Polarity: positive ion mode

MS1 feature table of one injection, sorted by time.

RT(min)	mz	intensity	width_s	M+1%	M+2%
0.70	296.938	5.9e1	4	-	-
0.70	610.877	5.5e1	2	-	-
0.70	498.896	5.3e1	4	-	-
0.70	443.866	4.7e1	3	-	-
0.70	556.846	4.2e1	3	-	-
0.70	105.002	2.7e1	4	-	-
0.70	417.881	2.2e1	5	-	-
0.70	568.835	2.0e1	3	-	-
0.70	872.796	1.7e1	3	-	-
0.71	450.894	5.6e1	3	-	-
0.71	755.841	5.6e1	3	-	-
0.71	613.869	5.3e1	3	-	-
0.71	555.847	5.2e1	3	-	-
0.71	256.936	4.7e1	5	-	-
0.71	756.827	3.8e1	4	-	-
0.71	558.832	3.4e1	3	-	-
0.71	483.841	2.9e1	3	-	-
0.71	698.837	2.8e1	4	-	-
0.71	232.923	2.5e1	3	-	-
0.71	156.013	1.8e1	3	-	-
0.71	842.803	1.6e1	4	-	-
0.72	611.878	5.8e1	3	-	-
0.72	702.777	5.3e1	2	-	-
0.72	445.826	4.9e1	4	-	-
0.72	499.886	3.8e1	2	-	-
0.72	110.315	2.3e1	3	-	-
0.72	652.837	1.6e1	4	-	-
0.73	100.021	4.4e1	4	-	-
0.73	222.906	3.3e1	3	-	-
0.74	123.040	2.7e1	4	-	-
0.77	594.738	5.3e1	2	-	-
0.79	1125.443	5.9e1	3	-	-
0.79	1208.394	5.1e1	3	-	-
0.79	1308.336	4.3e1	2	-	-
0.80	1393.303	3.4e1	4	-	-
0.83	133.059	5.7e1	2	-	-
0.83	486.702	4.9e1	2	-	-
0.83	116.033	3.8e1	2	-	-
0.85	120.063	6.0e1	4	-	-
0.85	262.909	1.7e1	3	-	-
